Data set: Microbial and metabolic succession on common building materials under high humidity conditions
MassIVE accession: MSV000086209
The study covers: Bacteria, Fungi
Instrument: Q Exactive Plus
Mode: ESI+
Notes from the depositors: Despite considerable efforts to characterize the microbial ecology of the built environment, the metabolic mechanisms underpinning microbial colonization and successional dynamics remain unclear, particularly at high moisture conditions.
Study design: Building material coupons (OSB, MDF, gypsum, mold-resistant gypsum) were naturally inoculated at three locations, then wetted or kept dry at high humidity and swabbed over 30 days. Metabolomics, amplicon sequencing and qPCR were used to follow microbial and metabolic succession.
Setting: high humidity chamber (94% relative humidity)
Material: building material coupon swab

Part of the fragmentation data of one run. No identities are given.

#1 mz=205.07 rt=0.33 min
# m/z  Intensity
149.0253  100
56.9663  25
57.0715  21
131.0041  7
60.0460  6
202.8430  5
100.9928  5
113.8787  5
89.9763  5
128.9172  5
80.9496  5
145.0206  4
184.1955  4
65.0403  4
54.9716  4
54.0255  4
70.0273  4

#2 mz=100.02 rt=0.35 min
# m/z  Intensity
56.9664  100
55.0560  22
83.0872  18
93.0591  13
74.9391  5
81.0714  4
81.0588  3

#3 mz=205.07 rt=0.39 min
# m/z  Intensity
149.0252  100
56.9664  33
57.0715  32
121.0305  17
131.0035  11
95.0874  6
100.9930  6
145.0198  5
65.0402  5
60.0461  5
205.0711  4
163.9704  4
81.0716  3
113.8791  3
116.9537  3

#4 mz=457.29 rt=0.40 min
# m/z  Intensity
91.0560  100
56.9664  44
295.1982  37
105.0717  28
336.1725  26
75.0277  13
67.0558  12
313.1554  11
313.2061  9
113.8756  9
81.0717  8
120.9682  8
434.1364  7
158.9652  7
415.4482  7
89.9765  6
107.0596  6
69.0713  6
80.9882  6
84.9616  5

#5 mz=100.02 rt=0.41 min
# m/z  Intensity
56.9664  100
93.0588  19
55.0557  18
83.0872  11
59.0508  5
74.8759  4

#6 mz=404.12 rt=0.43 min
# m/z  Intensity
149.0468  100
75.0277  53
151.0262  48
372.1006  47
360.2436  26
361.2428  23
329.0823  22
151.0439  19
78.9537  11
150.0481  11
344.1070  10
152.0266  10
225.0458  9
183.0571  8
113.8736  8
172.0422  7
167.0576  6
56.9663  6
153.0234  6
67.0557  5
88.0742  5
79.0558  5
182.1716  5
108.1447  5
71.0869  5
62.9911  5
69.0576  4

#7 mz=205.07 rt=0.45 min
# m/z  Intensity
149.0253  100
56.9664  33
57.0715  25
131.0036  15
121.0302  13
145.0193  11
163.9707  5
95.0873  5
100.9925  5
150.0288  4
84.9611  4
123.9567  4
72.9389  4
205.0706  4
81.0717  4
93.0354  4
163.0310  3
65.0402  3

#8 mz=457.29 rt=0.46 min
# m/z  Intensity
91.0560  100
56.9663  30
295.1980  29
336.1701  20
67.0558  19
75.0279  19
81.0713  9
105.0716  8
313.1525  7
95.0877  7
69.0716  7
325.3344  6
70.0668  6
444.7818  5
270.1267  5
72.8813  5
171.9776  5
93.0717  5
198.1371  5
80.8752  5

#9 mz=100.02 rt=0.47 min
# m/z  Intensity
56.9664  100
55.0557  7
81.0715  6
83.0871  6
59.0621  4
50.9513  3

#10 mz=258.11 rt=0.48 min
# m/z  Intensity
84.9615  100
217.0776  39
104.1090  34
56.9663  31
75.0279  27
57.0713  13
81.0717  9
211.0340  7
69.0716  7
86.0984  6
72.8814  6
150.9870  6
113.0293  5
237.9885  5
182.7907  5
156.2018  5
76.0409  5
131.0289  5
95.0871  5
57.0348  5
106.0814  5
71.0869  5
101.9432  5
104.1159  4
55.0455  4

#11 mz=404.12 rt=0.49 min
# m/z  Intensity
149.0469  100
372.1008  72
75.0278  68
151.0263  59
361.2419  36
360.2395  31
150.0480  27
329.0826  27
151.0443  23
152.0267  23
344.1070  18
183.0579  18
57.0715  15
373.1036  11
169.0367  10
113.9654  10
56.9663  9
81.0715  8
95.0875  7
93.0385  7
225.0457  6
167.0586  6
362.2442  6
113.8771  6
69.0715  6
172.0425  5
80.9932  5
78.9538  5
72.8803  5
243.0331  4
169.2153  4
186.9019  4
92.0464  4

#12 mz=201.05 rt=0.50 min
# m/z  Intensity
108.0462  100
56.9664  32
113.9654  21
80.0512  18
84.9613  16
72.9387  16
116.9652  14
88.0773  10
137.9661  9
101.9515  9
161.0140  6
175.0356  6
89.9739  6
184.0783  6
160.9922  5
67.0557  5
93.0591  5
55.9360  5
57.0714  5
149.0253  5
71.0876  4
133.0409  4
128.9533  4
113.8762  4
114.9497  4
156.0815  4
74.0614  4
149.1687  4
69.0716  4

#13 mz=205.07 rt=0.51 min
# m/z  Intensity
149.0252  100
56.9663  23
57.0714  15
131.0035  12
121.0302  7
165.0750  6
60.0459  6
141.0688  6
91.9458  5
53.9422  5
54.0461  4

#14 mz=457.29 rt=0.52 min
# m/z  Intensity
91.0560  100
56.9663  30
336.1698  25
434.1390  13
295.1975  12
105.0715  12
81.0712  11
313.2070  11
84.0824  11
337.2744  9
95.0872  8
313.1519  8
70.0669  8
113.8768  8
79.0557  7
86.0978  7
391.1744  7
75.0278  7
67.0559  6
314.2149  6
93.1230  6
69.0714  6
83.0872  6
191.8118  6
80.8951  6
71.9518  5
78.9744  5
66.9145  5

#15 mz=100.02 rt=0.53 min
# m/z  Intensity
56.9664  100
93.0591  15
83.0874  13
55.0558  13
89.9777  11
70.9382  6

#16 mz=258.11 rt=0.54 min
# m/z  Intensity
84.9615  100
217.0764  56
56.9664  42
104.1088  38
131.0401  13
150.9860  11
57.0714  10
75.0277  10
217.9931  9
67.0560  8
78.0982  7
213.0295  7
130.9827  6
193.0735  6
86.0981  6
72.8839  5
60.0417  4

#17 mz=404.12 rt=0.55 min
# m/z  Intensity
149.0467  100
372.1007  93
151.0260  50
361.2437  48
360.2406  37
75.0278  32
150.0468  24
329.0824  22
362.2446  17
344.1062  15
151.0444  14
113.9654  7
172.0420  7
183.0576  7
56.9663  6
156.0467  6
152.0264  6
93.0384  6
57.0715  6
167.0576  6
169.0369  6
134.0620  6
373.1030  5
323.2275  5
72.8812  4
168.0571  4
391.9888  4
89.9759  4
77.0248  4
71.0872  3
67.0560  3
66.8875  3
130.9489  3

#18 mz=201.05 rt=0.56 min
# m/z  Intensity
108.0461  100
56.9661  37
113.9655  27
84.9612  26
80.0511  23
72.9387  23
88.0771  12
116.9654  10
55.9358  9
101.9515  9
102.0930  8
184.0785  8
57.0714  8
160.9909  8
128.9529  7
67.0558  7
114.9497  7
137.9655  7
56.9686  6
72.8809  6
69.0190  6
81.0480  5
103.9593  5

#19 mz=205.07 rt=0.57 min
# m/z  Intensity
149.0250  100
56.9662  24
57.0713  21
121.0298  7
60.0460  7
89.9771  6
113.8735  6
65.0402  6
107.0104  5

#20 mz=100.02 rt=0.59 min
# m/z  Intensity
56.9664  100
83.0872  12
55.0557  9
93.0589  8
59.0506  4
73.1078  4
72.9656  4
80.8859  4
69.9030  4

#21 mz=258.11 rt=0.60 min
# m/z  Intensity
84.9614  100
217.0769  46
56.9663  30
104.1088  29
75.0277  26
57.0714  13
150.9867  10
89.9752  9
76.0410  7
131.0391  6
159.0845  6
67.0558  6
125.0016  6

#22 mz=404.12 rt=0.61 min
# m/z  Intensity
149.0468  100
372.1010  86
151.0262  44
361.2443  36
360.2424  32
75.0276  32
150.0474  30
329.0828  24
113.9658  19
344.1067  18
172.0421  11
151.0435  10
373.1063  9
362.2415  8
56.9662  7
156.0470  6
81.0717  6
70.0669  6
167.0579  6
380.4358  5
312.8142  5
183.0585  5
89.9732  5
281.0924  5
67.0556  5
72.8786  5
67.9400  4
93.0383  4
110.9479  4
68.9985  4
57.0715  4
60.9363  3

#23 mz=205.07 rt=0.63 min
# m/z  Intensity
149.0251  100
57.0714  23
56.9664  18
121.0301  10
150.0286  6
84.9612  6
145.0194  5
100.9934  5
72.8804  5
55.9359  5
131.0038  5
89.9740  5
102.0589  4

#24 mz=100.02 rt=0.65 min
# m/z  Intensity
56.9664  100
83.0873  16
93.0591  15
55.0557  14
81.0716  5
59.0619  4
58.0666  4
86.9431  4
74.9398  3
69.0350  3

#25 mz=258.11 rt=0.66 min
# m/z  Intensity
84.9614  100
217.0779  48
56.9662  35
75.0276  25
104.1087  14
150.9863  9
129.0238  9
217.9930  9
89.9712  8
113.8673  8
189.0833  7
113.9657  7
138.9062  6
57.0716  6
84.0830  6
103.1189  6
76.0408  6

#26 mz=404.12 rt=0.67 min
# m/z  Intensity
149.0469  100
372.1011  45
150.0467  35
361.2433  33
151.0261  30
360.2404  23
151.0432  21
329.0822  20
75.0278  19
344.1047  17
362.2406  15
167.0579  12
113.9656  10
183.0582  9
153.0233  9
169.0376  7
56.9663  7
152.0267  5
373.1043  4
172.0414  4
134.0620  4
57.0713  3

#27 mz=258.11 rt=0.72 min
# m/z  Intensity
84.9614  100
217.0772  77
104.1088  29
56.9662  17
75.0278  16
131.0402  15
113.9656  13
150.9861  12
217.9926  12
189.0824  12
193.1796  9
70.0668  9
55.9358  9
201.8912  8
194.9445  8
89.9757  8
55.0558  7
76.0407  7
80.8803  7
72.8809  7
144.8586  7
84.0824  6
72.8768  6
67.0662  6
56.0076  5

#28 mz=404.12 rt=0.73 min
# m/z  Intensity
149.0468  100
151.0260  61
372.1014  36
150.0468  32
360.2404  27
361.2433  25
75.0275  21
329.0822  19
152.0265  14
362.2429  13
344.1064  13
167.0577  12
113.9656  12
151.0439  12
153.0229  7
183.0580  5
172.0412  4
70.0667  4
210.0464  4
134.0621  4
57.0714  3
336.2805  3

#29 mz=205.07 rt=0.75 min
# m/z  Intensity
149.0256  100
57.0714  25
121.0304  11
89.9774  11
113.8770  10
84.9614  8
152.0009  6
201.2168  6
125.1166  6
56.9663  5
81.1060  5

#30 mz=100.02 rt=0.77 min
# m/z  Intensity
56.9664  100
55.0557  21
83.0872  9
93.0591  9
72.8811  5
93.0755  4
94.9573  4
81.0715  4
71.0509  3
76.8722  3

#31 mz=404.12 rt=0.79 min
# m/z  Intensity
149.0467  100
151.0260  66
372.1000  42
360.2398  38
361.2437  31
150.0466  29
75.0277  26
151.0439  19
362.2426  16
167.0576  14
152.0261  13
329.0825  12
153.0228  7
344.1078  6
113.9658  5
169.0372  5
72.8809  5
183.0577  5
57.0714  4
373.1067  4
134.0621  4
89.9757  4
84.0821  4
193.0411  4
73.0484  4
262.2047  3
216.0705  3
56.9663  3
101.1081  3
93.0383  3
169.0150  3

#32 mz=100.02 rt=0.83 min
# m/z  Intensity
56.9664  100
55.0559  28
83.0872  22
93.0591  9
69.0352  8
59.0619  7
83.0509  7
59.0508  7
81.0716  4
58.0666  3

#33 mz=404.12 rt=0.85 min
# m/z  Intensity
149.0469  100
151.0261  51
361.2432  47
360.2407  32
150.0464  30
372.1002  25
75.0279  19
362.2395  16
151.0430  15
152.0269  11
167.0579  11
113.9659  11
329.0838  10
169.0376  9
153.0222  7
358.1533  4
57.0714  4
344.1068  4
168.0593  3
93.0382  3

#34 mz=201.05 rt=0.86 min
# m/z  Intensity
108.0463  100
72.9387  29
116.9653  25
130.9686  16
96.9630  14
113.9657  13
114.9500  12
137.9663  12
84.9614  12
101.9515  12
88.0774  12
80.0515  11
96.9397  11
113.8779  10
141.9604  9
74.0620  8
128.9528  8
55.9360  8
83.9947  8
107.1217  7
89.9780  7
57.0714  6
62.0286  6

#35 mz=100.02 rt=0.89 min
# m/z  Intensity
56.9664  100
83.0873  32
55.0558  28
59.0620  8
93.0592  7
69.0351  6
59.0509  6
81.0717  5
89.9739  5
83.0510  4

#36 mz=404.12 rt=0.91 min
# m/z  Intensity
149.0469  100
151.0261  53
150.0466  38
75.0278  37
361.2445  33
360.2428  33
372.1004  27
151.0432  24
152.0266  16
329.0838  16
362.2419  14
167.0579  13
344.1067  7
169.0366  6
113.9657  6
358.1534  5
84.0822  5
134.0619  5
57.0714  4
156.0471  4
70.0667  4
373.1045  4
240.9677  4
153.0235  4
189.2309  4
72.8768  3
295.2803  3
183.0319  3

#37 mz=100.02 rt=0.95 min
# m/z  Intensity
56.9665  100
83.0872  46
55.0557  38
81.0716  11
69.0352  9
53.0401  7
59.0507  6
58.0668  6
59.0621  6
93.0589  5
51.0240  5
61.8989  5
73.9845  5

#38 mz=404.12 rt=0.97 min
# m/z  Intensity
149.0469  100
151.0261  50
361.2428  33
360.2410  33
150.0464  30
372.1018  18
151.0433  16
75.0278  14
167.0575  12
362.2426  12
152.0259  11
169.0374  9
329.0833  8
113.9657  6
153.0234  5

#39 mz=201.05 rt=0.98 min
# m/z  Intensity
108.0462  100
72.9387  31
137.9662  26
116.9653  23
128.9525  23
95.0873  22
101.9522  22
114.9502  22
113.9656  22
160.9920  20
102.0929  20
80.0513  19
135.9496  18
130.9686  16
96.9395  16
88.0769  15
57.0712  14
72.8798  13
66.9873  11

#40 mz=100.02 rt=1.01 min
# m/z  Intensity
56.9665  100
55.0557  41
83.0873  35
72.8817  9
81.0716  8
59.0619  8
93.0593  8
